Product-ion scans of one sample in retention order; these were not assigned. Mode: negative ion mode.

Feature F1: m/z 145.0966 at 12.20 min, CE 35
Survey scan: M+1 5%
strong (>30%): 145.0965
weak (<5%): 56.9943 83.0485 100.9243 101.0590 102.0544

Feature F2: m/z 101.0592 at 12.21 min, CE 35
strong (>30%): 56.9943 60.9915 101.0590
medium (5-30%): 99.0410
weak (<5%): 57.0330

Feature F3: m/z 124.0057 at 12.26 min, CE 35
strong (>30%): 79.9557 124.0057
medium (5-30%): 61.9264 88.0112 108.9881

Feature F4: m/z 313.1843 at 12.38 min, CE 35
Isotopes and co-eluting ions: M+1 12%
strong (>30%): 145.0965

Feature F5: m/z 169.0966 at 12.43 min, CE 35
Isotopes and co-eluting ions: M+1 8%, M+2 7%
strong (>30%): 169.0964
medium (5-30%): 71.0123 125.0957 142.1220
weak (<5%): 66.0334 79.1103 129.9322 140.0700 144.9823 159.0496

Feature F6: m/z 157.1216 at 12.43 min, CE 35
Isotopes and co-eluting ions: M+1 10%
strong (>30%): 157.1218
medium (5-30%): 90.9698 113.0592
weak (<5%): 56.0778 69.0330 78.9575 87.1028 116.9269

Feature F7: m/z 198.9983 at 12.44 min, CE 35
strong (>30%): 67.0173 111.0071 128.9951
medium (5-30%): 58.9923 68.9941 78.9575 146.9861 154.9972
weak (<5%): 143.0805 180.9421

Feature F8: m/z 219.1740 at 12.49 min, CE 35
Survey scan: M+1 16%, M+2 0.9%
strong (>30%): 219.1740
weak (<5%): 99.9699 145.0965 145.9756 157.0123 215.0336

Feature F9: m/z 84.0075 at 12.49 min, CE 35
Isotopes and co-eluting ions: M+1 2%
strong (>30%): 56.7454 57.6045 61.6283 63.8008 75.2765

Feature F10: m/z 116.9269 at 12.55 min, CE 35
strong (>30%): 116.9268
medium (5-30%): 73.0278 99.9240
weak (<5%): 59.0122 60.9915 72.9680 99.0073 100.9241

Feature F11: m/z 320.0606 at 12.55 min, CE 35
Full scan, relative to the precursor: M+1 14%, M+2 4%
strong (>30%): 110.0231
medium (5-30%): 86.0230 111.0071 128.0336 172.0599 240.0497
weak (<5%): 146.0445 196.0602 216.0500

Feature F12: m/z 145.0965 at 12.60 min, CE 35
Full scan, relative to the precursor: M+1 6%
strong (>30%): 145.0964
weak (<5%): 56.9942 97.0753 100.9242

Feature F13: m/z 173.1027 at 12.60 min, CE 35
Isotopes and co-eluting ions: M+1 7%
strong (>30%): 131.0808
medium (5-30%): 154.9582 173.1025
weak (<5%): 132.0842 154.9456 156.0762

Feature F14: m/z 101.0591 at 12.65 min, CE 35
strong (>30%): 56.9942 60.9916 101.0590
weak (<5%): 57.0329 99.0409

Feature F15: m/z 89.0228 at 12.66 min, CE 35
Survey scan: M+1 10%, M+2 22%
strong (>30%): 89.0227
weak (<5%): 59.0123 59.0567 60.9916 71.0121 73.0102

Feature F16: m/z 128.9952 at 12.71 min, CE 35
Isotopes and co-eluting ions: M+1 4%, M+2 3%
strong (>30%): 58.9923 68.9941 128.9951
medium (5-30%): 85.0278
weak (<5%): 51.9089 111.0439

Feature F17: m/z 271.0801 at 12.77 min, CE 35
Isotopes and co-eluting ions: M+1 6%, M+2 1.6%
strong (>30%): 96.9679
medium (5-30%): 78.9573
weak (<5%): 96.9933

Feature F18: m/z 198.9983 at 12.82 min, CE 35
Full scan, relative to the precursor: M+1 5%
strong (>30%): 128.9951
medium (5-30%): 58.9923 67.0286 68.9941 78.9574 111.0183 146.9858
weak (<5%): 111.0067 180.9410 181.9718

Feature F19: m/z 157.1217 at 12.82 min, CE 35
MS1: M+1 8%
strong (>30%): 90.9696 157.1216
medium (5-30%): 78.9574 113.0589
weak (<5%): 74.9918 125.0498

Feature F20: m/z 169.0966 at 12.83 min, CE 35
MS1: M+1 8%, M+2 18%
strong (>30%): 169.0966
medium (5-30%): 71.0122 81.9516 125.0956 142.1218

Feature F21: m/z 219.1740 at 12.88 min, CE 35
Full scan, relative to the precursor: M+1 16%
strong (>30%): 219.1740
weak (<5%): 131.0115 157.0127

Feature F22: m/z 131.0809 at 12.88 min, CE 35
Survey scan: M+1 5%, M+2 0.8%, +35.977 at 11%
strong (>30%): 131.0807
medium (5-30%): 87.0435
weak (<5%): 53.9052 83.0591 88.0386

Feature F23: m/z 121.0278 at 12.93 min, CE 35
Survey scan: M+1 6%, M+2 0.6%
strong (>30%): 121.0278
medium (5-30%): 93.0330 94.9913
weak (<5%): 57.0143 108.0199

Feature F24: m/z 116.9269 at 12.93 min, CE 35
strong (>30%): 116.9268
medium (5-30%): 73.0279 99.9240
weak (<5%): 60.9916 72.9681 99.0071 100.9240

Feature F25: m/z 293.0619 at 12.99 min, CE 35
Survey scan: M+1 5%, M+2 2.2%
strong (>30%): 96.9679 131.0808
medium (5-30%): 78.9574 156.0771 173.1027 221.1542 258.0135 276.0239
weak (<5%): 96.9419 236.1032

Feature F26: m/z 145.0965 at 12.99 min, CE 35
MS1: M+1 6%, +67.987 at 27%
strong (>30%): 56.9942 145.0965
medium (5-30%): 60.9915 83.0485 100.9242 100.9837 101.0588
weak (<5%): 101.9225 102.0544 128.0333

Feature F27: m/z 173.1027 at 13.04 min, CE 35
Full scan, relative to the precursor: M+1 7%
strong (>30%): 131.0808
weak (<5%): 114.0543 132.0845 156.0760 173.1026

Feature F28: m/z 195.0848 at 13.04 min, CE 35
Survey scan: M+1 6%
strong (>30%): 178.0581
medium (5-30%): 78.9574 96.9679 176.8935
weak (<5%): 131.0806 148.0472 179.0606

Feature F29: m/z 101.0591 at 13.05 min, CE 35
strong (>30%): 56.9943 60.9915 101.0591
medium (5-30%): 99.0411

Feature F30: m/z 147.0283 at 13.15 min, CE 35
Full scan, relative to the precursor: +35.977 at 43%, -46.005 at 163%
strong (>30%): 85.0275 87.0069 147.0278

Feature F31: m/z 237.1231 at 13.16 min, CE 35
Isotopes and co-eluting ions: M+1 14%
strong (>30%): 237.1231
medium (5-30%): 78.9575 166.0523 193.1333
weak (<5%): 93.8771 116.9274 136.8254 153.8789 158.9242 168.2056

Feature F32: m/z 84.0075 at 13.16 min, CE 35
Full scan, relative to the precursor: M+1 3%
strong (>30%): 51.2014 66.9151 79.5061

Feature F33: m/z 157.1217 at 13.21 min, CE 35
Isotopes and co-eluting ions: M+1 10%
strong (>30%): 90.9697 157.1217
medium (5-30%): 78.9573 113.0592
weak (<5%): 55.9856 60.0019 90.0438 92.0367 97.0646 124.8484

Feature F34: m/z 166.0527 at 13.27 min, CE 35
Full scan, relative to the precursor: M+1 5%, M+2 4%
strong (>30%): 79.9557 166.0526
medium (5-30%): 68.9941
weak (<5%): 80.9635 122.9652 140.9765

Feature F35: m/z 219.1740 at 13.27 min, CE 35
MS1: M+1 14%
strong (>30%): 219.1741
weak (<5%): 219.0904 219.1289 219.2702

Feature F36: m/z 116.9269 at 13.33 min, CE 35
strong (>30%): 116.9268
medium (5-30%): 60.9915 73.0279 99.9241
weak (<5%): 59.0124 72.9682 74.9916 99.0072

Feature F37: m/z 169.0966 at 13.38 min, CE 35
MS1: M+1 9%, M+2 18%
strong (>30%): 169.0965
medium (5-30%): 78.9573 80.9788 125.0953 142.1217

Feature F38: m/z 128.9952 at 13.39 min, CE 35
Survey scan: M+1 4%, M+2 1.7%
strong (>30%): 58.9923 68.9941 128.9951
medium (5-30%): 85.0278
weak (<5%): 59.0124 85.0640 95.1165 98.0178

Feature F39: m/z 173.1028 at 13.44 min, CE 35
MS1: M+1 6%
strong (>30%): 131.0808
medium (5-30%): 154.9454 154.9581
weak (<5%): 132.0841 156.0763 173.1031

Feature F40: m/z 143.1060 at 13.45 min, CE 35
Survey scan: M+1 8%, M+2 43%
strong (>30%): 99.9240 143.1060
weak (<5%): 71.0485 76.9897 78.9984 83.0485 97.0645 99.0433

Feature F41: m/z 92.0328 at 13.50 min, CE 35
strong (>30%): 92.0328
medium (5-30%): 56.0316 64.9798 73.0097 75.9887

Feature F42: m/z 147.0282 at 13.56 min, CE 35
strong (>30%): 53.9436 85.0282 87.0069 102.9816 130.1036 147.0278

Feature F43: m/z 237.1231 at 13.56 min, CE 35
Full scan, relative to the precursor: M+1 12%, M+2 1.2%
strong (>30%): 237.1232
medium (5-30%): 78.9573 166.0529 193.1328
weak (<5%): 96.9490 116.9270 121.0280 149.0226

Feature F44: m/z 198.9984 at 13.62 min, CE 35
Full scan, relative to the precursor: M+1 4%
strong (>30%): 128.9951
medium (5-30%): 58.9923 68.9941 78.9573 146.9859 176.9406 180.9420
weak (<5%): 130.9908 154.9580 180.9552

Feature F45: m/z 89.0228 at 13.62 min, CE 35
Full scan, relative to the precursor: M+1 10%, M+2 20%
strong (>30%): 89.0228
weak (<5%): 50.0708 59.0121 71.0124 83.8746

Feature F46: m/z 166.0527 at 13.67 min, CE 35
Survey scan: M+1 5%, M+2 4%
strong (>30%): 79.9557 166.0526
medium (5-30%): 68.9941
weak (<5%): 60.9916 80.9635 95.0235 122.9655 140.9756

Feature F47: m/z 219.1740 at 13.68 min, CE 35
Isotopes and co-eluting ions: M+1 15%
strong (>30%): 219.1740
weak (<5%): 78.9574

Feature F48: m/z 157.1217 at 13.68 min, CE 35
strong (>30%): 90.9697 157.1218
medium (5-30%): 78.9574 113.0590
weak (<5%): 74.9920 82.0996 97.0643 133.0167 133.1226 147.0306

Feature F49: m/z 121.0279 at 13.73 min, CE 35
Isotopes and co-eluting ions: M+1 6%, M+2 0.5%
strong (>30%): 121.0278
medium (5-30%): 93.0329 94.9914
weak (<5%): 55.9082 61.9822 108.0192

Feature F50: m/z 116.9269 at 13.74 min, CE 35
strong (>30%): 116.9268
medium (5-30%): 60.9915 73.0279 99.9241
weak (<5%): 59.0125 72.9682 74.9920 99.0071 104.9248 112.8661

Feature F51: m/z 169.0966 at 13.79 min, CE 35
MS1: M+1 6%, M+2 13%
strong (>30%): 169.0967
medium (5-30%): 125.0958 142.1216 157.8070

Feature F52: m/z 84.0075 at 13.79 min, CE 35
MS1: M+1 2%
strong (>30%): 71.0655 79.9963

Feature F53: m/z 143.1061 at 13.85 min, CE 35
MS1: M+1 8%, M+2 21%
strong (>30%): 99.9240 143.1059
medium (5-30%): 76.9897 78.9982
weak (<5%): 99.0435 128.1519 131.9140 140.1494

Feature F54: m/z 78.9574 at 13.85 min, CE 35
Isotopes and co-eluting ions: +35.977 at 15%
strong (>30%): 78.9574
weak (<5%): 78.9171 78.9362

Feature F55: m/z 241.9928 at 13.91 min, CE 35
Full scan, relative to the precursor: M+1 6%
strong (>30%): 66.0334 110.0229 154.0125
medium (5-30%): 91.9303 144.0386 225.1492

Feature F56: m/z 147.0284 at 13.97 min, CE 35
strong (>30%): 78.9576 87.0074 147.0275

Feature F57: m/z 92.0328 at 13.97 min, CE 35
strong (>30%): 92.0327
medium (5-30%): 55.9045 73.0093 75.9887

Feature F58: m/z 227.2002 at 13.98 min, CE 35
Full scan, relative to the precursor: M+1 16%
strong (>30%): 227.2005
weak (<5%): 51.7932 60.8210 70.8608 89.2403 90.4950 90.6030 91.2428 111.5069

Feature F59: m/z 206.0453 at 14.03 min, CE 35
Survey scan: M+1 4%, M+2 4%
strong (>30%): 166.0527
medium (5-30%): 79.9557
weak (<5%): 74.9921 76.0813 118.0282 188.9384

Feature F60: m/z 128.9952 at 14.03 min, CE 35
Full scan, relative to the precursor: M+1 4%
strong (>30%): 58.9923 68.9941 128.9951
medium (5-30%): 85.0281

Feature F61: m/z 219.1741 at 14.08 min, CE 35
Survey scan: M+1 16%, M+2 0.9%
strong (>30%): 219.1741
weak (<5%): 78.9574 95.0235 174.9804

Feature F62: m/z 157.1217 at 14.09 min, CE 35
strong (>30%): 90.9697 157.1217
medium (5-30%): 78.9574 113.0591
weak (<5%): 74.9922 108.8660 111.8446

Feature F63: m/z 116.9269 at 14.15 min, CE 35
strong (>30%): 116.9268
medium (5-30%): 60.9916 73.0278 99.9240
weak (<5%): 50.9926 59.0123 63.0949 72.9681 74.9921 99.0070

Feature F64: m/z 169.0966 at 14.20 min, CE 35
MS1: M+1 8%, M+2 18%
strong (>30%): 169.0963
medium (5-30%): 69.0323 71.0124 73.0639 78.9574 80.0269 94.9914 125.0956 142.1221

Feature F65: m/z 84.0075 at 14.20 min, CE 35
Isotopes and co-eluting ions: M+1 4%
strong (>30%): 56.0244 56.0829 56.1022 70.9095

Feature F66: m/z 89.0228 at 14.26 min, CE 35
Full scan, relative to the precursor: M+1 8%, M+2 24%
strong (>30%): 89.0228
weak (<5%): 53.0692 59.0122 60.9877 61.9744 71.0123 73.0102

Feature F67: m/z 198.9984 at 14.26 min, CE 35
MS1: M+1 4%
strong (>30%): 128.9951
medium (5-30%): 58.9923 68.9941 78.9572 146.9859
weak (<5%): 154.9582 176.9407 180.9410 180.9552

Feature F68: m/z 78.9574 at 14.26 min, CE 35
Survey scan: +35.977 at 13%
strong (>30%): 78.9574
weak (<5%): 64.4984 67.9674

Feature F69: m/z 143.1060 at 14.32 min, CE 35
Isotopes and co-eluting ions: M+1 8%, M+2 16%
strong (>30%): 99.9240 143.1060
medium (5-30%): 76.9896
weak (<5%): 62.9650 78.9982 94.0545 99.0438 113.8560 131.9142

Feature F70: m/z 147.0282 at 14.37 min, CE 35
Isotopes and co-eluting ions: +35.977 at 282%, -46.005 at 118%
strong (>30%): 87.0072 122.0564 130.1564 147.0278

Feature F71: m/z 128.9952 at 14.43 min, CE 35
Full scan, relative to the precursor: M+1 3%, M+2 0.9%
strong (>30%): 58.9923 68.9941 128.9951
medium (5-30%): 85.0279
weak (<5%): 65.0346 85.0644

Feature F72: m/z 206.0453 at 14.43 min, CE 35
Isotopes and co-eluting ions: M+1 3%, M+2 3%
strong (>30%): 166.0526
medium (5-30%): 188.9379
weak (<5%): 74.9923 78.9571 79.9557 140.9642 192.8686

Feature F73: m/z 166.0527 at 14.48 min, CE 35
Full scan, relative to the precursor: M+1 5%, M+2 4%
strong (>30%): 79.9557 166.0526
medium (5-30%): 68.9942
weak (<5%): 60.9916 80.9635 122.9658 140.9763

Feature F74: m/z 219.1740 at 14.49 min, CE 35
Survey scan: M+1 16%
strong (>30%): 219.1741
weak (<5%): 78.9575

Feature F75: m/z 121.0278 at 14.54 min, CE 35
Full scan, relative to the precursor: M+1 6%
strong (>30%): 94.9913 121.0278
medium (5-30%): 93.0329
weak (<5%): 51.9330

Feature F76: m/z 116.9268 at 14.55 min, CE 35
strong (>30%): 116.9268
medium (5-30%): 60.9916 72.9680 73.0278 99.9241
weak (<5%): 59.0123 74.9920 92.8933 96.9055 99.0070

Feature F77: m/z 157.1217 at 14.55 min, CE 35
strong (>30%): 90.9697 157.1217
medium (5-30%): 74.9921 78.9574 113.0592
weak (<5%): 90.9923 133.0162

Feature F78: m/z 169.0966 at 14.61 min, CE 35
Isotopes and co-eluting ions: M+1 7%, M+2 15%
strong (>30%): 169.0966
medium (5-30%): 66.9432 71.0123 78.9573 125.0957 142.1221 153.0884

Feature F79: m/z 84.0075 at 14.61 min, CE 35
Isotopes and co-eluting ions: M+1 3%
strong (>30%): 60.4058 60.6109 61.2796 76.7365

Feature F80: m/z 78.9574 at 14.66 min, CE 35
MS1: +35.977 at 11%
strong (>30%): 78.9574
weak (<5%): 65.9358

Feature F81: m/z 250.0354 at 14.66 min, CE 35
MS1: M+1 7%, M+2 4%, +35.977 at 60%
strong (>30%): 166.0526
medium (5-30%): 214.9255
weak (<5%): 79.9558 118.0283 137.0223

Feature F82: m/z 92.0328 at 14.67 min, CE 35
strong (>30%): 92.0328
medium (5-30%): 66.9940 73.0098 74.8795 75.9886

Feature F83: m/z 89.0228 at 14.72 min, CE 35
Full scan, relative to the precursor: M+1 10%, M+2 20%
strong (>30%): 89.0228
weak (<5%): 59.0123 71.0122

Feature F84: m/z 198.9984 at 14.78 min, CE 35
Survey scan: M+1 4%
strong (>30%): 128.9951
medium (5-30%): 58.9923 68.9942 78.9573 146.9857 154.9583 176.9401
weak (<5%): 180.9406 180.9559 181.1332

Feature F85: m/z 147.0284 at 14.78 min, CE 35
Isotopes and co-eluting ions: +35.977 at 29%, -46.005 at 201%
strong (>30%): 78.9573 85.0278 87.0064 147.0278

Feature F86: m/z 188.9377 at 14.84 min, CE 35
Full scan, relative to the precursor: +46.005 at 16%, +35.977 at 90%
strong (>30%): 56.9942 188.9377
medium (5-30%): 59.9838 114.9636
weak (<5%): 81.8974 94.1067 103.9180 139.9868 148.9594

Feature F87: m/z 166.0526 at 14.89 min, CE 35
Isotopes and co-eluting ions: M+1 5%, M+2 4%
strong (>30%): 79.9556 166.0525
medium (5-30%): 68.9941
weak (<5%): 60.9915 80.9634 122.9659 140.9764

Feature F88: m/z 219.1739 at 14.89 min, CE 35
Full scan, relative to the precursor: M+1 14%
strong (>30%): 219.1739
weak (<5%): 78.9573

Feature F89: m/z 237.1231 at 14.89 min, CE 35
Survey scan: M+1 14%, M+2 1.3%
strong (>30%): 166.0527 237.1231
medium (5-30%): 78.9574 193.1326 218.9063
weak (<5%): 59.0122 137.0691 140.0669 164.7932 192.9761

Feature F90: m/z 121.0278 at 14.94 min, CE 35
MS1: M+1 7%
strong (>30%): 94.9913 121.0277
medium (5-30%): 93.0328
weak (<5%): 50.9265 65.0018 66.9928 79.9556 108.0200

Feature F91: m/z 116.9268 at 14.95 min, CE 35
strong (>30%): 116.9268
medium (5-30%): 60.9915 73.0278 99.9240
weak (<5%): 52.9433 59.0121 71.0484 72.9679 99.0070

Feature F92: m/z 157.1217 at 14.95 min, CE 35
strong (>30%): 90.9697 157.1217
medium (5-30%): 78.9573
weak (<5%): 74.9920 113.0589

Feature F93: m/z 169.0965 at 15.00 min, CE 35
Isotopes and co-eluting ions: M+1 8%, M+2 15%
strong (>30%): 169.0969
medium (5-30%): 58.9601 78.9333 94.9912 107.8432 125.0957 142.1218

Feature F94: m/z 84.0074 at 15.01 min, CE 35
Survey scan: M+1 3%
strong (>30%): 51.5997 59.7286 68.7350 69.8086

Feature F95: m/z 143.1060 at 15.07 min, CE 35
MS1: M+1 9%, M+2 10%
strong (>30%): 99.9240 143.1060
medium (5-30%): 76.9897 78.9986 99.0435
weak (<5%): 90.0043 105.1396 113.8839

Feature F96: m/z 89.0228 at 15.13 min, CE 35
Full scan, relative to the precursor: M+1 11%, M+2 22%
strong (>30%): 89.0227
weak (<5%): 59.0124 71.0119 73.0102 84.9377

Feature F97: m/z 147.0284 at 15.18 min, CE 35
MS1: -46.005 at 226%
strong (>30%): 61.9869 85.0277 87.0069 147.0282
medium (5-30%): 54.9090 58.8974

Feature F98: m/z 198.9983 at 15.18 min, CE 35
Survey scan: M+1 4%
strong (>30%): 128.9951
medium (5-30%): 58.9923 68.9941 78.9573 146.9859 154.9583 176.9407
weak (<5%): 129.0321 180.9550 181.1330

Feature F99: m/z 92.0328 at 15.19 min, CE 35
strong (>30%): 92.0328
medium (5-30%): 64.0196 73.0100 75.9888

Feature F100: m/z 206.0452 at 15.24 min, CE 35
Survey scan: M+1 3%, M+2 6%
strong (>30%): 166.0526
medium (5-30%): 74.9921 79.9558 188.9385
weak (<5%): 56.9945 140.9636 165.9911

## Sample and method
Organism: Mus musculus
Instrument: Thermo Q Exactive Orbitrap
Run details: material: fetal heart; treatment: 13C-glucose infusion of dam for 3 hours; genotype: Akita diabetic dam; health: diabetic pregnancy (hyperglycemic); time: embryonic day 10
Study: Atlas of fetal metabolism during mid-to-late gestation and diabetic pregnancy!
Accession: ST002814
